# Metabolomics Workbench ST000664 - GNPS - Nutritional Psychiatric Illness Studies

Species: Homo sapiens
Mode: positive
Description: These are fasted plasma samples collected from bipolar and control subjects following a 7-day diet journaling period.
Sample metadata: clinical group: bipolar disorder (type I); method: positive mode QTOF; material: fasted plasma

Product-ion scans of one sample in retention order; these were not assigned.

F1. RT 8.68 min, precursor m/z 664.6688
```text
664.668,"1.00"
647.543,"0.05"
646.635,"0.36"
629.535,"0.06"
628.629,"0.04"
552.331,"0.02"
496.270,"0.02"
377.255,"0.01"
280.289,"0.02"
279.288,"0.07"
278.284,"0.05"
59.063,"0.15"
```

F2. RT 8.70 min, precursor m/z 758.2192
```text
758.217,"1.00"
741.205,"0.01"
503.107,"0.14"
429.088,"0.11"
415.035,"0.05"
359.028,"0.01"
355.069,"0.05"
341.018,"0.09"
326.967,"0.01"
299.064,"0.02"
295.101,"0.01"
281.052,"0.14"
267.006,"0.01"
265.018,"0.01"
225.045,"0.01"
221.085,"0.03"
207.030,"0.01"
184.072,"0.15"
149.045,"0.01"
147.065,"0.02"
```

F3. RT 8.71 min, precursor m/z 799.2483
```text
799.244,"0.23"
605.073,"0.34"
587.057,"0.07"
411.046,"1.00"
393.035,"0.03"
217.018,"0.55"
```

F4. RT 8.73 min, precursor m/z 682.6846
```text
682.679,"1.00"
680.455,"0.01"
665.457,"0.06"
665.433,"0.01"
664.670,"0.01"
664.642,"0.02"
647.590,"0.01"
637.627,"0.01"
624.608,"0.02"
619.618,"0.04"
609.410,"0.01"
609.379,"0.01"
606.635,"0.02"
606.596,"0.01"
553.321,"0.01"
552.333,"0.01"
497.265,"0.02"
439.191,"0.01"
384.144,"0.01"
59.063,"0.20"
```

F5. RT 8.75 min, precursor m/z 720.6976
```text
720.697,"1.00"
718.243,"0.01"
662.636,"0.01"
660.604,"0.02"
644.632,"0.04"
635.552,"0.01"
635.521,"0.01"
614.610,"0.01"
605.547,"0.02"
579.531,"0.20"
369.349,"0.02"
184.073,"0.03"
59.063,"0.10"
```

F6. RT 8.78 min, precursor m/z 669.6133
```text
667.510,"0.06"
651.646,"1.00"
634.600,"0.06"
633.634,"0.12"
603.638,"0.03"
318.299,"0.05"
301.292,"0.06"
300.289,"0.06"
283.281,"0.08"
282.283,"0.05"
265.271,"0.03"
264.274,"0.06"
59.063,"0.53"
```

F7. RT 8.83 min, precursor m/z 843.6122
```text
843.607,"1.00"
840.866,"0.01"
783.584,"0.01"
724.549,"0.01"
723.540,"0.01"
649.565,"0.06"
648.567,"0.01"
648.542,"0.01"
218.022,"0.01"
217.017,"0.04"
184.073,"0.11"
59.063,"0.08"
```

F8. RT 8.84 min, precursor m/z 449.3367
```text
419.330,"0.07"
389.098,"0.26"
255.088,"0.24"
253.095,"0.05"
197.044,"0.35"
196.049,"0.07"
196.033,"0.05"
195.038,"0.80"
59.063,"1.00"
```

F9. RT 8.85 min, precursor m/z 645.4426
```text
645.440,"0.10"
628.582,"0.04"
610.575,"1.00"
609.570,"0.10"
608.570,"0.07"
607.564,"0.05"
344.314,"0.22"
343.312,"0.47"
342.308,"0.46"
341.303,"0.20"
```

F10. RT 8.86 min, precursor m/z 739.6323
```text
739.626,"1.00"
722.569,"0.04"
722.514,"0.01"
721.704,"0.10"
679.502,"0.07"
679.475,"0.04"
647.546,"0.04"
608.585,"0.05"
608.564,"0.16"
427.325,"0.05"
418.328,"0.01"
413.239,"0.02"
412.245,"0.11"
341.307,"0.09"
339.200,"0.03"
338.201,"0.17"
308.292,"0.02"
115.092,"0.01"
114.104,"0.01"
114.093,"0.02"
100.115,"0.03"
59.062,"0.04"
```

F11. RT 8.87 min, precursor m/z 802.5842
```text
802.586,"0.11"
785.574,"0.06"
785.548,"0.04"
483.382,"0.15"
427.250,"1.00"
359.315,"0.74"
341.302,"0.60"
267.270,"0.09"
185.078,"0.03"
184.072,"0.24"
```

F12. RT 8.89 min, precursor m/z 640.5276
```text
623.556,"0.03"
622.636,"0.49"
621.654,"0.07"
608.565,"0.07"
605.548,"1.00"
371.049,"0.06"
341.306,"0.11"
339.294,"0.10"
```

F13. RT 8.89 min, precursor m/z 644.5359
```text
627.582,"0.04"
609.570,"1.00"
608.569,"0.07"
607.566,"0.05"
343.312,"0.23"
342.309,"0.33"
341.306,"0.19"
```

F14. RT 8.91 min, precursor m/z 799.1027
```text
799.108,"0.17"
605.075,"0.36"
587.065,"0.07"
411.046,"1.00"
393.036,"0.05"
217.018,"0.61"
184.072,"0.03"
```

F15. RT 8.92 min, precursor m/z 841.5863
```text
841.585,"0.84"
647.557,"1.00"
217.018,"0.55"
```

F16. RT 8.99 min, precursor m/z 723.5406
```text
723.541,"1.00"
706.507,"0.03"
663.521,"0.37"
607.496,"0.01"
397.260,"0.02"
379.250,"0.03"
341.236,"0.06"
323.226,"0.26"
```

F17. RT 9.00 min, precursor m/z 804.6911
```text
804.680,"1.00"
787.553,"0.01"
787.526,"0.01"
762.485,"0.01"
746.596,"0.01"
745.467,"0.02"
647.549,"0.02"
642.585,"0.01"
621.479,"0.02"
601.511,"0.01"
573.482,"0.01"
429.250,"0.04"
428.254,"0.03"
361.317,"0.01"
360.316,"0.01"
359.314,"0.03"
342.309,"0.01"
341.304,"0.02"
196.037,"0.01"
185.078,"0.01"
184.073,"0.17"
124.997,"0.01"
```

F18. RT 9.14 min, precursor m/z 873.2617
```text
873.266,"1.00"
870.470,"0.01"
819.612,"0.01"
774.594,"0.01"
760.250,"0.01"
648.559,"0.01"
575.506,"0.01"
253.082,"0.01"
184.074,"0.10"
59.063,"0.06"
```

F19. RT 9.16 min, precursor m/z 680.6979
```text
680.700,"1.00"
663.456,"0.71"
662.723,"0.02"
662.672,"0.05"
662.647,"0.03"
645.568,"0.04"
645.543,"0.05"
622.658,"0.08"
621.037,"0.02"
607.388,"0.16"
551.327,"0.14"
495.267,"0.15"
439.207,"0.04"
427.008,"0.03"
383.140,"0.04"
369.351,"0.18"
367.334,"0.03"
161.128,"0.02"
59.062,"0.13"
```

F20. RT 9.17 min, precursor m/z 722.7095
```text
722.711,"1.00"
720.394,"0.02"
705.502,"0.02"
704.697,"0.01"
664.652,"0.01"
646.646,"0.04"
623.632,"0.01"
607.567,"0.01"
607.551,"0.01"
463.379,"0.01"
369.355,"0.02"
264.272,"0.01"
59.063,"0.10"
```

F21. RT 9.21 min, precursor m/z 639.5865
```text
639.581,"0.95"
622.593,"0.12"
622.387,"0.22"
622.336,"0.20"
622.309,"0.65"
621.630,"0.44"
621.585,"0.43"
604.544,"1.00"
581.554,"0.12"
581.342,"0.24"
581.322,"0.11"
579.829,"0.21"
510.188,"0.23"
509.177,"0.17"
466.937,"0.11"
454.116,"0.16"
453.118,"0.11"
369.356,"0.83"
341.312,"0.15"
340.290,"0.19"
311.296,"0.17"
59.063,"0.17"
```

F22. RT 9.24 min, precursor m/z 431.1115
```text
237.083,"1.00"
195.036,"0.66"
134.978,"0.03"
116.969,"0.14"
```

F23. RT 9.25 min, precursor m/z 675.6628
```text
675.657,"0.10"
658.638,"0.04"
640.627,"1.00"
360.352,"0.49"
```

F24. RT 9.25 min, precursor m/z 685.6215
```text
685.616,"1.00"
668.589,"0.07"
608.566,"0.23"
607.569,"0.01"
580.569,"0.02"
580.530,"0.03"
552.507,"0.05"
524.482,"0.04"
468.410,"0.04"
467.402,"0.02"
440.379,"0.03"
412.351,"0.08"
411.348,"0.08"
384.319,"0.34"
383.315,"0.23"
342.307,"0.06"
342.285,"0.02"
341.303,"0.07"
284.297,"0.01"
267.265,"0.01"
240.239,"0.01"
59.062,"0.02"
```

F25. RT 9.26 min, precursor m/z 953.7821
```text
953.791,"1.00"
893.612,"0.03"
893.583,"0.05"
893.513,"0.04"
893.442,"0.01"
890.603,"0.01"
888.599,"0.01"
846.530,"0.01"
759.574,"0.15"
759.531,"0.01"
758.575,"0.02"
680.630,"0.02"
675.650,"0.04"
675.589,"0.04"
640.635,"0.07"
635.611,"0.01"
629.484,"0.01"
430.382,"0.01"
301.096,"0.01"
195.037,"0.02"
184.072,"0.02"
59.062,"0.03"
```

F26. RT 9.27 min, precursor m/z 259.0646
```text
259.064,"1.00"
242.228,"0.01"
218.031,"0.11"
217.019,"0.04"
180.979,"0.01"
176.021,"0.03"
158.012,"0.19"
156.959,"0.03"
98.977,"0.10"
97.995,"0.03"
59.063,"0.01"
```

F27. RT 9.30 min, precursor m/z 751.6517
```text
751.643,"0.92"
734.584,"0.08"
716.587,"0.05"
691.544,"1.00"
635.520,"0.06"
369.276,"0.03"
351.283,"0.03"
351.253,"0.49"
341.225,"0.06"
323.232,"0.09"
323.214,"0.07"
295.191,"0.07"
59.062,"0.11"
```

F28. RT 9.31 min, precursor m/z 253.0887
```text
253.092,"0.11"
195.037,"1.00"
152.990,"0.03"
134.979,"0.07"
116.969,"0.74"
59.064,"0.49"
```

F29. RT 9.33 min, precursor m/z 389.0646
```text
389.064,"0.07"
371.053,"0.20"
195.036,"1.00"
134.978,"0.04"
116.968,"0.27"
```

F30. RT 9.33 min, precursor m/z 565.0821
```text
565.084,"0.09"
371.054,"1.00"
353.044,"0.04"
329.007,"0.12"
310.997,"0.04"
195.035,"0.26"
116.969,"0.03"
```

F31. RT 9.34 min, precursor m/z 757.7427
```text
757.737,"1.00"
697.586,"0.34"
675.591,"0.42"
397.298,"0.04"
357.270,"0.01"
356.257,"0.02"
355.257,"0.01"
338.242,"0.06"
337.239,"0.08"
185.068,"0.01"
184.070,"0.04"
100.113,"0.33"
```

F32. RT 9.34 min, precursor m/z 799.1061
```text
799.105,"0.15"
605.075,"0.34"
587.066,"0.05"
411.046,"1.00"
393.035,"0.03"
217.018,"0.58"
```

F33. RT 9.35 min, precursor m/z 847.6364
```text
789.626,"0.08"
787.526,"0.04"
680.618,"0.11"
195.036,"1.00"
184.074,"0.05"
116.967,"0.04"
```

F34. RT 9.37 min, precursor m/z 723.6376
```text
723.634,"1.00"
721.295,"0.01"
706.505,"0.01"
688.618,"0.01"
663.520,"0.04"
636.668,"0.01"
341.237,"0.01"
323.227,"0.02"
59.064,"0.12"
```

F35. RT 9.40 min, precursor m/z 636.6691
```text
636.663,"1.00"
618.651,"0.30"
368.389,"0.07"
286.309,"0.03"
268.300,"0.21"
```

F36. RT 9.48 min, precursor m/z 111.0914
```text
111.094,"1.00"
96.070,"0.38"
95.063,"0.09"
83.062,"0.09"
81.046,"0.11"
56.053,"0.11"
54.035,"0.01"
```

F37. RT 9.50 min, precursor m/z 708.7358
```text
708.734,"1.00"
703.538,"0.01"
691.733,"0.01"
691.595,"0.02"
673.642,"0.02"
673.600,"0.05"
673.575,"0.01"
650.668,"0.01"
649.452,"0.02"
648.442,"0.01"
593.529,"0.03"
423.288,"0.01"
411.356,"0.04"
371.351,"0.01"
370.346,"0.02"
369.349,"0.16"
367.325,"0.05"
313.285,"0.01"
305.236,"0.01"
175.144,"0.01"
59.062,"0.14"
```

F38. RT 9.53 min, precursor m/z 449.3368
```text
389.268,"0.05"
386.364,"0.05"
255.089,"0.12"
232.982,"0.04"
197.044,"0.10"
195.040,"0.12"
59.062,"1.00"
```

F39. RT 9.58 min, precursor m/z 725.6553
```text
725.665,"1.00"
707.724,"0.04"
707.692,"0.05"
690.640,"0.02"
690.622,"0.01"
666.490,"0.14"
337.042,"0.02"
326.315,"0.01"
323.236,"0.02"
156.137,"0.01"
100.114,"0.02"
59.063,"0.07"
```

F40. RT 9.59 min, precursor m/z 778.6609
```text
778.654,"0.92"
761.630,"0.21"
743.617,"1.00"
731.588,"0.07"
725.613,"0.17"
491.349,"0.05"
491.332,"0.09"
489.328,"0.06"
473.328,"0.27"
461.296,"0.10"
237.041,"0.05"
221.048,"0.17"
209.010,"0.06"
193.017,"0.03"
```

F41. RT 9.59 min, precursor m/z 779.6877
```text
779.681,"1.00"
762.639,"0.03"
762.608,"0.01"
744.621,"0.18"
743.633,"0.01"
743.463,"0.01"
732.632,"0.01"
732.580,"0.02"
726.605,"0.02"
719.576,"0.01"
492.342,"0.01"
491.354,"0.01"
490.321,"0.01"
480.314,"0.01"
474.331,"0.02"
473.332,"0.02"
462.301,"0.01"
461.281,"0.01"
237.048,"0.01"
222.048,"0.01"
221.047,"0.02"
59.063,"0.11"
```

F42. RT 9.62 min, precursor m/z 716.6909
```text
716.686,"1.00"
699.518,"0.03"
656.845,"0.03"
601.524,"0.02"
369.338,"0.01"
367.343,"0.02"
356.978,"0.03"
59.063,"0.16"
```

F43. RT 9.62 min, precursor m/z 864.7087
```text
864.717,"1.00"
847.772,"0.02"
847.737,"0.02"
847.703,"0.02"
847.672,"0.03"
703.618,"0.02"
625.522,"0.02"
623.511,"0.05"
599.501,"0.04"
599.477,"0.02"
597.486,"0.06"
595.470,"0.01"
591.495,"0.16"
577.515,"0.15"
567.443,"0.03"
565.482,"0.25"
551.495,"0.04"
545.461,"0.03"
543.439,"0.05"
519.445,"0.03"
337.278,"0.02"
283.223,"0.01"
```

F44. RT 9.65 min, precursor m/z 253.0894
```text
253.093,"0.12"
195.037,"1.00"
134.979,"0.06"
116.969,"0.69"
59.064,"0.41"
```

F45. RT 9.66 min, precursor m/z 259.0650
```text
259.065,"1.00"
218.013,"0.04"
217.021,"0.04"
201.044,"0.01"
176.022,"0.01"
158.012,"0.16"
132.996,"0.01"
110.105,"0.01"
98.976,"0.11"
79.054,"0.01"
59.061,"0.01"
54.990,"0.01"
```

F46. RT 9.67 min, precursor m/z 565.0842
```text
565.085,"0.10"
371.053,"1.00"
353.043,"0.03"
329.008,"0.14"
311.001,"0.04"
195.037,"0.25"
```

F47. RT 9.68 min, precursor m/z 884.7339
```text
884.733,"1.00"
867.702,"0.18"
849.743,"0.01"
625.514,"0.01"
611.468,"0.02"
603.535,"0.01"
601.509,"0.03"
599.502,"0.03"
597.483,"0.01"
585.456,"0.01"
577.512,"0.06"
575.505,"0.27"
573.484,"0.31"
549.473,"0.01"
184.072,"0.03"
59.063,"0.01"
```

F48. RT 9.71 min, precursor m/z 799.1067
```text
605.078,"0.25"
587.056,"0.06"
411.047,"1.00"
217.018,"0.63"
```

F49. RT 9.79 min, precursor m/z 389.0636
```text
389.065,"0.07"
371.053,"0.23"
195.036,"1.00"
134.979,"0.05"
116.968,"0.30"
```

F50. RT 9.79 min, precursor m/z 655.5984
```text
581.709,"1.00"
237.083,"0.48"
59.068,"0.88"
59.061,"0.19"
```

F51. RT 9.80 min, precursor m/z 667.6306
```text
667.631,"1.00"
650.626,"0.02"
626.281,"0.02"
370.348,"0.26"
369.360,"0.11"
368.327,"0.03"
237.098,"0.04"
219.212,"0.03"
201.160,"0.02"
135.116,"0.03"
59.063,"0.29"
```

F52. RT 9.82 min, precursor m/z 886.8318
```text
869.718,"0.23"
613.480,"0.05"
577.516,"0.15"
575.500,"1.00"
```

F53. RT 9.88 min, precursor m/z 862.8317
```text
862.831,"0.72"
845.716,"0.07"
603.533,"0.30"
601.520,"0.05"
589.478,"0.03"
577.519,"0.10"
575.501,"1.00"
549.490,"0.13"
547.478,"0.04"
59.063,"0.03"
```

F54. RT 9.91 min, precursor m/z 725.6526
```text
725.649,"1.00"
666.475,"0.02"
542.498,"0.03"
100.113,"0.02"
60.062,"0.01"
59.065,"0.08"
```

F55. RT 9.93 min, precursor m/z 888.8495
```text
888.841,"0.16"
874.685,"0.03"
871.731,"0.08"
603.531,"0.20"
601.515,"1.00"
591.492,"0.04"
589.472,"0.04"
577.512,"0.09"
575.502,"0.41"
573.488,"0.05"
```

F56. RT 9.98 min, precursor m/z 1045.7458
```text
1045.732,"1.00"
1001.588,"0.03"
899.718,"0.03"
899.688,"0.04"
875.699,"0.03"
851.697,"0.84"
850.694,"0.19"
849.687,"0.05"
195.035,"0.64"
116.969,"0.03"
```

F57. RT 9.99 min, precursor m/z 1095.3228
```text
1095.323,"1.00"
1076.928,"0.02"
1059.882,"0.04"
1029.842,"0.06"
950.728,"0.01"
901.750,"0.02"
901.698,"0.11"
900.717,"0.10"
900.692,"0.01"
899.728,"0.01"
859.193,"0.01"
849.714,"0.03"
849.686,"0.03"
849.665,"0.01"
823.714,"0.01"
673.939,"0.01"
524.265,"0.01"
237.089,"0.01"
195.049,"0.01"
195.034,"0.07"
116.978,"0.01"
59.065,"0.04"
```

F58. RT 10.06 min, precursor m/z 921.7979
```text
918.808,"0.05"
904.746,"0.67"
886.735,"0.06"
650.523,"0.07"
648.505,"0.06"
626.521,"0.17"
625.516,"0.08"
624.506,"0.62"
623.503,"0.31"
622.490,"0.16"
621.486,"0.08"
602.522,"0.36"
601.518,"0.20"
600.507,"1.00"
599.503,"0.57"
574.490,"0.11"
573.487,"0.07"
338.279,"0.06"
337.275,"0.12"
287.238,"0.07"
269.227,"0.05"
203.181,"0.05"
```

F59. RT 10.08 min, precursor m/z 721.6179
```text
721.618,"1.00"
704.618,"0.02"
580.524,"0.02"
565.461,"0.10"
451.213,"0.02"
369.354,"0.02"
184.073,"0.03"
135.121,"0.01"
59.062,"0.13"
```

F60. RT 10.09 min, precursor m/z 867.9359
```text
867.934,"0.26"
809.584,"0.19"
613.910,"0.28"
613.875,"0.17"
612.885,"0.90"
611.870,"0.61"
603.535,"0.22"
601.516,"0.44"
597.493,"0.41"
595.465,"0.16"
580.511,"0.65"
579.539,"0.24"
579.512,"0.32"
578.520,"0.66"
575.503,"0.21"
571.468,"0.19"
569.461,"0.21"
565.803,"0.40"
564.795,"1.00"
563.786,"0.52"
552.504,"0.68"
551.498,"0.16"
```

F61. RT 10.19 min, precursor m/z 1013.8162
```text
1013.824,"1.00"
977.710,"0.01"
954.726,"0.01"
954.674,"0.04"
953.696,"0.16"
928.739,"0.19"
901.728,"0.03"
876.600,"0.01"
855.721,"0.01"
852.724,"0.03"
852.695,"0.04"
851.712,"0.29"
825.684,"0.02"
647.500,"0.02"
623.508,"0.02"
601.511,"0.01"
599.506,"0.02"
575.500,"0.05"
237.081,"0.02"
59.063,"0.04"
```

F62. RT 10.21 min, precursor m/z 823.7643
```text
821.097,"0.07"
606.542,"0.15"
605.541,"0.07"
580.520,"0.15"
579.551,"0.06"
579.525,"0.15"
578.511,"0.92"
577.506,"0.85"
576.505,"0.39"
553.511,"0.08"
552.496,"0.40"
551.492,"0.37"
550.482,"0.94"
549.477,"1.00"
548.472,"0.58"
547.467,"0.08"
526.480,"0.65"
525.476,"0.83"
524.471,"0.81"
523.462,"0.61"
522.456,"0.32"
521.456,"0.13"
```

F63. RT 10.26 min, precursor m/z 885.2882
```text
885.284,"1.00"
877.726,"0.21"
868.740,"0.07"
867.818,"0.07"
866.834,"0.20"
613.888,"0.10"
612.881,"0.24"
600.510,"0.04"
599.500,"0.10"
597.481,"0.05"
589.517,"0.09"
588.502,"0.08"
587.502,"0.14"
586.590,"0.05"
585.486,"0.05"
581.834,"0.25"
580.823,"0.53"
579.816,"0.06"
575.498,"0.05"
564.497,"0.06"
563.500,"0.07"
264.267,"0.04"
```
